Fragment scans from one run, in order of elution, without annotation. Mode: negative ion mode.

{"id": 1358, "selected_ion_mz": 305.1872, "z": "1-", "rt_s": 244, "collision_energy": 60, "masses": [59.0124, 79.9003, 51.0680, 61.9613], "heights": [100, 9, 8, 8]}

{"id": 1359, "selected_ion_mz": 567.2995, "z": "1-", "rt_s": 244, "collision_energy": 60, "masses": [79.9559, 95.9509, 96.9587, 61.9868, 495.5294, 536.0322, 305.7604], "heights": [100, 72, 54, 14, 9, 8, 8]}

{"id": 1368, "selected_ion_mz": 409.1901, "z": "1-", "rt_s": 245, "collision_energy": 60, "masses": [80.9637, 79.9559, 96.9588], "heights": [100, 30, 21]}

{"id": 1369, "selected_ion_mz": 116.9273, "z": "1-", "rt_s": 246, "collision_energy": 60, "masses": [99.9244, 116.9271, 100.9247], "heights": [100, 17, 12]}

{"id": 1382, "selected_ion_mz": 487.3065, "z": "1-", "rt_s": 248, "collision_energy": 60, "masses": [96.9586, 61.9869, 79.9558, 487.3058, 352.9677, 457.8675, 381.2690, 70.0685], "heights": [100, 31, 26, 18, 16, 16, 15, 12]}

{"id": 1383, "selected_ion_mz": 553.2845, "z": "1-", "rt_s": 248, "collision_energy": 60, "masses": [96.9587, 79.9559, 95.9508, 61.9868, 80.9636, 447.4231, 176.0849, 405.3026, 59.9786, 190.0198, 354.9991, 63.9509], "heights": [100, 65, 52, 17, 6, 5, 4, 4, 4, 4, 4, 3]}

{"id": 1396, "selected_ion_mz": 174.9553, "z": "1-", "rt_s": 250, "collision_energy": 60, "masses": [118.9650, 90.9699, 58.9368], "heights": [100, 80, 10]}

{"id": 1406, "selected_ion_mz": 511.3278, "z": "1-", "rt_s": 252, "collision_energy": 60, "masses": [61.9870, 80.9636, 96.9588, 53.9109, 88.8667, 152.8243], "heights": [100, 83, 78, 54, 47, 46]}

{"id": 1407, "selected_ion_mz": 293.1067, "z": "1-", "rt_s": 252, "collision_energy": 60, "masses": [96.9587, 79.9558, 242.0305, 90.8599], "heights": [100, 8, 4, 4]}

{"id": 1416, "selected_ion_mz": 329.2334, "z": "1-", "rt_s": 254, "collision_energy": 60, "masses": [79.9557, 161.0227, 57.0331, 81.8816, 278.1779, 314.2976], "heights": [100, 97, 86, 84, 82, 82]}

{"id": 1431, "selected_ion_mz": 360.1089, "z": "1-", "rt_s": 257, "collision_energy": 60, "masses": [61.9869], "heights": [100]}

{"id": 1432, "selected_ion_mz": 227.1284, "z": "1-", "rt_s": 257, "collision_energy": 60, "masses": [126.9041, 198.6591, 80.7502, 176.0212, 83.6198, 130.2001, 81.6998, 68.3949, 70.9016, 51.3214], "heights": [100, 25, 23, 22, 21, 21, 20, 20, 20, 18]}

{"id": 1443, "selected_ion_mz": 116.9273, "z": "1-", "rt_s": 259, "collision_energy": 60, "masses": [99.9244, 116.9274, 100.9244], "heights": [100, 12, 7]}

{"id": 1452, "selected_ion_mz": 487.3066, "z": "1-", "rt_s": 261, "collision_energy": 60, "masses": [96.9586, 487.3053, 71.0487, 57.0330, 59.0124, 147.8406, 102.9772, 313.8832, 87.0434, 97.9135, 71.9894, 60.9913, 61.9867, 170.1863, 58.9536], "heights": [100, 32, 14, 11, 9, 9, 9, 9, 8, 8, 8, 8, 8, 8, 7]}

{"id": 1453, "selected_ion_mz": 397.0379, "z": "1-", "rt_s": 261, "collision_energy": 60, "masses": [107.0489, 143.0488, 159.0444, 373.8380, 280.1171, 344.1359], "heights": [100, 19, 12, 11, 10, 9]}

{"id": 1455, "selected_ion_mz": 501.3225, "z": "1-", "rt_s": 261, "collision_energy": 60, "masses": [96.9589, 384.1782, 372.8961, 61.9869, 180.2302, 279.8631], "heights": [100, 82, 81, 80, 76, 73]}

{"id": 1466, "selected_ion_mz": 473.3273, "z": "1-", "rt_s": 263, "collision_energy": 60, "masses": [384.2231, 473.3230, 277.1423, 297.8412, 57.9530, 170.0686, 84.0721, 51.9838], "heights": [100, 80, 77, 72, 68, 65, 62, 58]}

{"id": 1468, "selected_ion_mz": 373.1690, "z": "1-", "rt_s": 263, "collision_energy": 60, "masses": [80.9637, 92.3431, 79.9558, 109.3129, 111.6191, 128.5703, 172.4581, 129.7936, 104.3531, 67.7563, 67.6442], "heights": [100, 21, 6, 5, 5, 5, 5, 5, 5, 4, 4]}

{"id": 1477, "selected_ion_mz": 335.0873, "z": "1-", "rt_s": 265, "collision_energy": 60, "masses": [64.0893, 126.9772, 149.9150, 252.8580], "heights": [100, 98, 97, 92]}

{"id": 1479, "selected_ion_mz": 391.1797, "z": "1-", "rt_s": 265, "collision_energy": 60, "masses": [80.9638, 79.9560, 78.9575, 94.0564, 312.7493], "heights": [100, 31, 22, 4, 4]}

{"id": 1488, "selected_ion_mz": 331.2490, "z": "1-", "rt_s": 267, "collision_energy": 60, "masses": [99.0800, 331.2489, 58.0044, 57.0331, 61.9869, 83.9221, 97.0643], "heights": [100, 80, 61, 22, 14, 14, 13]}

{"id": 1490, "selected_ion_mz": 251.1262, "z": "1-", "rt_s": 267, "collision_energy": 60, "masses": [183.1379, 155.1074, 214.1294, 54.9711], "heights": [100, 41, 26, 24]}

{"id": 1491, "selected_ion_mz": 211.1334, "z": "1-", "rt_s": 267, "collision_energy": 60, "masses": [177.9201, 146.9671, 199.9516, 71.0141, 69.0844], "heights": [100, 85, 85, 76, 70]}

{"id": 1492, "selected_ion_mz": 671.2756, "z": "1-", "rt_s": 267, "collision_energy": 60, "masses": [80.9637, 498.4869, 435.0580, 100.0407, 506.6783, 301.0935, 246.0315, 100.9101, 124.1101, 56.0024], "heights": [100, 13, 13, 12, 12, 12, 12, 12, 11, 10]}

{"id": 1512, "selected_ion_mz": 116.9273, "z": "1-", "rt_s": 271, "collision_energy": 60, "masses": [99.9245, 116.9273, 100.9245], "heights": [100, 15, 9]}

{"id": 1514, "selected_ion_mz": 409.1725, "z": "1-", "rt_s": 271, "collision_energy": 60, "masses": [80.9639, 96.9586, 79.9559, 316.0705, 219.2166, 280.1060, 205.7593, 234.8284, 82.0412, 202.1691, 133.1183], "heights": [100, 23, 8, 6, 5, 4, 4, 4, 4, 4, 4]}

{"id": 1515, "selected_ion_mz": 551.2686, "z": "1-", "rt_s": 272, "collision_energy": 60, "masses": [79.9559, 80.9637, 61.9868, 96.9587, 95.9511, 443.1569, 515.8557, 417.9736, 362.2248, 88.1208, 75.0126], "heights": [100, 26, 22, 13, 12, 6, 6, 6, 5, 5, 5]}

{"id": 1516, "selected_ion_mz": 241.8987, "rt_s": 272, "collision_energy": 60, "masses": [103.9189, 61.9869], "heights": [100, 19]}

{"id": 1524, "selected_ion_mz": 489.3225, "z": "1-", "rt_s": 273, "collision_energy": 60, "masses": [83.0488, 399.3394, 239.2931, 434.8384, 234.1683, 199.2135, 349.9665], "heights": [100, 23, 22, 22, 20, 20, 20]}

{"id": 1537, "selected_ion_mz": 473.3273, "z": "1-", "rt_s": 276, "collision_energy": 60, "masses": [96.9586, 358.0456, 273.9205, 273.9515, 388.1335, 162.8089, 73.0281], "heights": [100, 66, 61, 60, 58, 57, 52]}

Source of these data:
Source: Rattus norvegicus
Acquired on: Thermo Q Exactive Orbitrap
Preparation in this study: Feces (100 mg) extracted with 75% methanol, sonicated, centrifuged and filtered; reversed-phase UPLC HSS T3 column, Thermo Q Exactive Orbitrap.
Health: healthy control
Treatment: normal saline (control)
Material: feces
This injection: concentration: 0.90%; sample source: normal saline
Study: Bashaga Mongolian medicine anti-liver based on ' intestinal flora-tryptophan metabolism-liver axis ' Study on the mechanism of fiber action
